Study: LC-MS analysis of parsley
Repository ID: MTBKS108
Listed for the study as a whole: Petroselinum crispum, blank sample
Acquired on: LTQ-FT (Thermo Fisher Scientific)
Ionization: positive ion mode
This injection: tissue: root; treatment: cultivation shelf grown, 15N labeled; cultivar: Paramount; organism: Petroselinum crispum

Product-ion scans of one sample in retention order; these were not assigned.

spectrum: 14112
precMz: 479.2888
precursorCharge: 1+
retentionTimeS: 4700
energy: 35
mass: [337.3459, 338.3735, 461.3194]
abundance: [9999, 2915, 430]

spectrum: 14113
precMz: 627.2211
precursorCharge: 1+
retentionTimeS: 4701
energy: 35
mass: [299.2177, 351.1512, 365.1725, 463.3568, 471.1976, 485.2712, 489.0046, 503.2343, 507.2024, 591.3839, 609.1526]
abundance: [505, 9999, 909, 208, 474, 316, 4460, 300, 260, 354, 1317]

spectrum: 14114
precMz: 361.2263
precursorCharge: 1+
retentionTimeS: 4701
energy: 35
mass: [259.2178, 277.2573, 283.2609, 297.1905, 299.1993, 301.2289, 315.2810, 319.3818, 325.2220, 333.4149, 343.2509]
abundance: [302, 781, 330, 347, 226, 406, 1315, 218, 1023, 991, 9999]

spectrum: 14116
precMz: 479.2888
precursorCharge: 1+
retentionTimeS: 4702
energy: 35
mass: [337.3488, 461.4335]
abundance: [9999, 310]

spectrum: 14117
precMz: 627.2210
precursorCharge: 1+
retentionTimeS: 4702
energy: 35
mass: [299.1417, 351.1429, 365.1397, 445.3595, 463.2706, 471.2407, 485.3443, 488.4646, 489.1292, 503.1951, 507.1395, 591.3635, 609.1834]
abundance: [545, 9999, 942, 234, 312, 526, 377, 617, 2719, 230, 305, 399, 1340]

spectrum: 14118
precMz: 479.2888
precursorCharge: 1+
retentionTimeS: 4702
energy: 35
mass: [337.3581, 338.3585, 461.3442]
abundance: [9999, 2292, 423]

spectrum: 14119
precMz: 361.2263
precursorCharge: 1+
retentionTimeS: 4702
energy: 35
mass: [259.2733, 277.2389, 283.2957, 297.3342, 299.2079, 301.3490, 315.2519, 325.3462, 333.2525, 343.2508]
abundance: [256, 834, 352, 358, 230, 428, 1269, 1034, 1112, 9999]

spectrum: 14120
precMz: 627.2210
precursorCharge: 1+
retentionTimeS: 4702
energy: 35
mass: [299.0655, 351.1546, 365.0988, 471.2501, 485.1870, 488.3486, 489.0724, 503.2745, 507.0983, 591.4172, 609.2105]
abundance: [484, 9999, 820, 457, 270, 520, 4260, 246, 218, 379, 1401]

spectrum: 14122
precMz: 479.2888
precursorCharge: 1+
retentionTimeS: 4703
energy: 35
mass: [337.3350, 461.3138]
abundance: [9999, 398]

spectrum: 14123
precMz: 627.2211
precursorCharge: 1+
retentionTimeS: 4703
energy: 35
mass: [299.2077, 351.1832, 365.2325, 471.2997, 485.2639, 488.4608, 489.2021, 503.2650, 507.2734, 591.3189, 609.2088]
abundance: [419, 9999, 776, 518, 297, 489, 3296, 215, 214, 420, 1412]

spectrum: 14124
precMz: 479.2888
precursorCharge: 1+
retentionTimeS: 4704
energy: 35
mass: [337.3517, 338.3377, 461.2733]
abundance: [9999, 1933, 461]

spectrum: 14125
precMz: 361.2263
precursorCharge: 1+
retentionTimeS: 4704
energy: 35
mass: [189.0893, 259.2174, 277.3299, 283.2345, 297.2747, 299.3642, 301.2277, 315.2966, 319.3787, 325.2811, 343.2676]
abundance: [202, 271, 700, 338, 333, 250, 398, 1286, 219, 953, 9999]

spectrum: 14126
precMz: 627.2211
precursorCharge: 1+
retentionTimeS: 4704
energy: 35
mass: [241.1878, 299.2548, 351.1739, 365.2014, 445.3721, 463.3466, 471.2041, 485.2556, 488.5176, 489.1336, 503.3477, 507.2524, 591.4494, 609.2910]
abundance: [204, 581, 9999, 749, 255, 206, 406, 335, 767, 3933, 219, 397, 449, 1250]

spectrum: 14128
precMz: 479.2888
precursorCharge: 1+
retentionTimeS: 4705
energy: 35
mass: [337.3355, 461.2546]
abundance: [9999, 383]

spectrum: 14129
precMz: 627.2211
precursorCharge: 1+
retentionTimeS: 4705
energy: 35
mass: [241.1719, 299.1765, 351.1328, 365.1832, 445.2283, 463.4406, 471.2094, 485.2518, 488.4169, 489.1172, 503.1619, 506.0213, 507.1254, 591.3586, 608.4963, 609.2647]
abundance: [207, 562, 9999, 854, 221, 226, 541, 328, 715, 3408, 247, 259, 337, 445, 245, 1365]

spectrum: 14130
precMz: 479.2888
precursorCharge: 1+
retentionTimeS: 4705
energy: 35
mass: [337.3680, 338.3624, 461.2859]
abundance: [9999, 3955, 429]

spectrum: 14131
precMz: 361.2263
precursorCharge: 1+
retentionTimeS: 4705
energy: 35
mass: [259.2217, 277.1588, 283.2325, 297.3687, 299.2871, 301.2096, 307.2773, 315.3635, 325.3182, 333.4058, 342.6742, 343.3069]
abundance: [315, 776, 430, 405, 212, 469, 209, 1169, 1120, 1012, 690, 9999]

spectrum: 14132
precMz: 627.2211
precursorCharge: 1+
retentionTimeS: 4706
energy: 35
mass: [299.2142, 351.1864, 365.1331, 417.2583, 471.2677, 485.2029, 488.9826, 503.3094, 507.2459, 591.3555, 609.2592]
abundance: [426, 9999, 1049, 217, 446, 398, 4731, 214, 282, 401, 1280]

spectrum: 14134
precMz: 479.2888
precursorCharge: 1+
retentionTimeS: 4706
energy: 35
mass: [337.3393, 461.4464]
abundance: [9999, 334]

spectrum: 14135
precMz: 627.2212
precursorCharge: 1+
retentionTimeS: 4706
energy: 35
mass: [299.2255, 351.1531, 365.2493, 445.2548, 463.4425, 471.3773, 485.3179, 488.4949, 489.2095, 503.1620, 506.0376, 507.1824, 591.4385, 609.2402]
abundance: [578, 9999, 892, 236, 238, 435, 420, 579, 3811, 236, 338, 395, 467, 1404]

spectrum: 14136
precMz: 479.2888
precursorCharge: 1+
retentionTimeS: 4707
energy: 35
mass: [337.3807, 338.3920, 461.3342]
abundance: [9999, 1648, 436]

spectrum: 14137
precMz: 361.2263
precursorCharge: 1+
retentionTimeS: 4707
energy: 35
mass: [189.0688, 259.2412, 277.2035, 283.2289, 297.2869, 301.1413, 315.2504, 319.2035, 325.3047, 333.3091, 343.2876]
abundance: [206, 290, 755, 390, 274, 430, 1401, 220, 947, 1255, 9999]

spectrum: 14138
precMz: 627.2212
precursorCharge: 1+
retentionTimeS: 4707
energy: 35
mass: [241.1139, 299.1396, 351.1862, 365.2890, 417.4037, 463.3329, 471.1448, 485.2482, 489.0216, 503.1725, 506.6085, 507.2450, 591.2284, 609.2276]
abundance: [210, 486, 9999, 776, 273, 236, 444, 358, 5156, 240, 243, 261, 420, 1667]

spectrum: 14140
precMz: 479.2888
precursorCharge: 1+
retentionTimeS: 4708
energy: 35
mass: [337.3634, 461.2240]
abundance: [9999, 377]

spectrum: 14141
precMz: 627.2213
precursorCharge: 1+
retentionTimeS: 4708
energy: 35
mass: [241.2283, 299.0974, 351.1479, 365.2950, 368.3237, 417.3930, 445.3770, 463.4474, 471.3602, 485.2837, 488.2542, 489.1414, 503.2328, 506.2411, 507.1254, 591.3235, 608.6763, 609.3062]
abundance: [273, 531, 9999, 979, 279, 211, 237, 242, 435, 311, 492, 3803, 268, 537, 469, 696, 397, 1490]

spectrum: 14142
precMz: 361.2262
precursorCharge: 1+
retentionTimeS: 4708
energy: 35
mass: [259.2546, 277.2075, 283.2905, 297.2419, 299.3184, 301.3736, 315.2532, 325.3799, 333.3412, 343.2243]
abundance: [339, 778, 340, 312, 263, 438, 1378, 810, 943, 9999]

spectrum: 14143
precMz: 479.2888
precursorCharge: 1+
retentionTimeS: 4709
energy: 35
mass: [337.3491, 338.3537, 461.3007]
abundance: [9999, 3449, 488]

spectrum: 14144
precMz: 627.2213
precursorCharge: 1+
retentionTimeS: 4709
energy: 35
mass: [241.0436, 297.0358, 299.2086, 351.1360, 352.2328, 365.1782, 369.2494, 445.3315, 463.3803, 471.2867, 485.1917, 488.3845, 489.0445, 503.3121, 507.1141, 591.3475, 609.2999, 610.3074]
abundance: [286, 224, 555, 9999, 494, 1127, 215, 305, 311, 691, 451, 501, 4792, 253, 513, 449, 1864, 219]

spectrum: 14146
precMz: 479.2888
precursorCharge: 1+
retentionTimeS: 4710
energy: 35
mass: [337.3452, 461.2705]
abundance: [9999, 364]

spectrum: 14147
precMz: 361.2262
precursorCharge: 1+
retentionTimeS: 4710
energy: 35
mass: [259.3144, 277.2567, 283.2716, 299.2286, 301.2787, 325.2754, 333.3227, 343.2773]
abundance: [338, 651, 336, 222, 435, 1014, 1066, 9999]
